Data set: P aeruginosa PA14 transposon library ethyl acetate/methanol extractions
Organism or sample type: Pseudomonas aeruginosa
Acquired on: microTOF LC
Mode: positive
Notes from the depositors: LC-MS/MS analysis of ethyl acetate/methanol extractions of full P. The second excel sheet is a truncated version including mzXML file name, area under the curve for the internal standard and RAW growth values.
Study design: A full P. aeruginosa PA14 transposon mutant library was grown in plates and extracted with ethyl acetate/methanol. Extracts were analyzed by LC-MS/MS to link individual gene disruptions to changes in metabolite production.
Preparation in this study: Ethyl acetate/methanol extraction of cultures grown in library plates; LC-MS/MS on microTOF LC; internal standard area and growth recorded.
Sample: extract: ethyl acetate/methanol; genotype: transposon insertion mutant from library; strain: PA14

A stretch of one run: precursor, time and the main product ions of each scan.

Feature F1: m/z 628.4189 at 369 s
**over 25%** 628.4126
**up to 25%** 89.0565,144.0739,155.1029,199.0918,239.1300,322.2145,335.2269,378.2214,419.2424

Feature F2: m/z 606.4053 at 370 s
**over 25%** 606.3967
**up to 25%** 183.1201,189.0883,280.1605,285.2188,314.1196,325.2192,333.1873,599.1556,604.3944

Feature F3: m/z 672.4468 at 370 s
**over 25%** 154.0806,166.0949,313.1488,342.3479,365.2686,374.1664,375.1904,421.2415,527.2789,669.5236

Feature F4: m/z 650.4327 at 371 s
**over 25%** 650.4244
**up to 25%** 83.0503,182.0867,333.1760,456.2008,534.8292,555.5753,647.4521,647.9203,648.9207

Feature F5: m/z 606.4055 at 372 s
**over 25%** 606.3970
**up to 25%** 89.0565,122.0643,124.0938,186.1168,210.1138,218.0971,335.1685,590.6522,603.3943

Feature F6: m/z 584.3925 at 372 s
**over 25%** 584.3843
**up to 25%** 188.1047,239.1733,435.3076,481.2871,504.3930,522.0962,565.3897,581.3759,582.3915

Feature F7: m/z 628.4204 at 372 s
**over 25%** 89.0625,99.1116,144.0740,155.1031,323.1652,372.1965,409.1891,449.2840,473.3218,625.3992

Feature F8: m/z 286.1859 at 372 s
**over 25%** 175.0659,186.0573,286.1826
**up to 25%** 146.0634,174.0544,187.0544,188.0667,198.0949,202.0853,214.0897

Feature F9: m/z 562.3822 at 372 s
**over 25%** 85.0310,89.0565,112.0872,155.1428,164.1620,181.1581,199.1698,360.1583,559.3546,559.8955

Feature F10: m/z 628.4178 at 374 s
**over 25%** 628.4089
**up to 25%** 71.0854,144.0818,232.1250,241.1552,330.6679,368.3701,410.3765,502.3484,504.3219

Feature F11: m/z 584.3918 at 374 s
**over 25%** 584.3849
**up to 25%** 156.1767,239.1654,286.1781,368.3535,385.2192,437.3212,438.3304,563.3660,581.3687

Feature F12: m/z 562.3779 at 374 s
**over 25%** 562.3748
**up to 25%** 89.0566,139.1065,155.0794,163.1501,171.0688,181.1587,359.1311,559.3944,560.3876

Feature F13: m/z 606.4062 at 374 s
**over 25%** 606.3986
**up to 25%** 133.0839,161.1058,297.9090,407.2062,421.2422,441.3083,485.3794,603.3896,604.3840

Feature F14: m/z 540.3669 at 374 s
**over 25%** 84.0816,177.1069,230.0418,254.0728,273.2058,277.0967,284.1653,307.0322,327.1076,537.3533

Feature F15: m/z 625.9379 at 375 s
**over 25%** 89.0601,144.0818,177.1167,272.2059,279.2335,302.1486,333.1995,410.2732,459.3242,593.3822

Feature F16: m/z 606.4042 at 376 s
**over 25%** 606.3959
**up to 25%** 133.0838,144.0816,261.1004,276.0364,290.2031,308.1498,422.1974,540.8604,603.4230

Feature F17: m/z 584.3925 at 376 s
**over 25%** 584.3859
**up to 25%** 89.0565,144.0775,368.3509,385.2164,413.2218,437.3284,438.3214,530.2986,581.8589

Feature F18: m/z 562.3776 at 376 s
**over 25%** 562.3693
**up to 25%** 83.0851,144.0893,163.1474,171.1354,181.1561,191.1720,199.1658,202.1162,560.3812

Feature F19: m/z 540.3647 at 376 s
**over 25%** 540.3591
**up to 25%** 177.1110,189.1552,251.0842,277.0965,284.1494,286.1671,295.1209,308.3624,538.8462

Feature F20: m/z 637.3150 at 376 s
**over 25%** 147.1203,337.0248,393.0874,525.1807,581.2434
**up to 25%** 227.0483,394.0892,469.1112,582.2491,583.2510

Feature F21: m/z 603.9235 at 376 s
**over 25%** 145.1010,251.0842,270.1903,274.1546,284.1435,330.1899,370.0967,430.4624,476.3079,529.2423

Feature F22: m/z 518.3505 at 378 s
**over 25%** 518.3428
**up to 25%** 111.0438,129.0560,144.0741,150.0566,169.0076,273.1322,282.1061,428.3100,515.3275

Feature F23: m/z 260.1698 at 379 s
**over 25%** 175.0631
**up to 25%** 118.0697,146.0616,147.0656,162.0620,176.0703,186.0634,188.0693,242.1660,258.1838

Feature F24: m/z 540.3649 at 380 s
**over 25%** 540.3603
**up to 25%** 89.0625,176.0737,251.0806,263.1441,493.3039,499.1111,537.3499,537.8688,538.3952

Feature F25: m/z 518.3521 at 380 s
**over 25%** 518.3459
**up to 25%** 144.0786,230.1097,271.1240,277.0969,301.1746,507.2896,514.5944,515.3953,515.8320

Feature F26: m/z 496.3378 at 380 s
**over 25%** 496.3324
**up to 25%** 156.0812,240.1316,248.1240,266.1445,339.3244,395.1422,482.2532,484.0466,494.3410

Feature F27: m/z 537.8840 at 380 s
**over 25%** 89.0596,144.0784,166.0953,208.0588,218.1163,368.2847,427.3082,431.3099,516.3744,535.3129

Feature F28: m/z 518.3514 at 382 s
**over 25%** 518.3444
**up to 25%** 175.0433,242.0173,277.0968,344.1909,382.0623,464.2691,508.3524,515.3406,515.8314

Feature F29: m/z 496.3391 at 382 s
**over 25%** 496.3329
**up to 25%** 83.0852,88.0490,89.0566,91.0587,133.0913,177.1155,265.1745,397.3753,493.2896

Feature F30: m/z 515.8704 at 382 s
**over 25%** 89.0627,133.0766,144.0818,174.1337,211.0668,249.1189,257.2597,258.2543,321.1482,456.3103
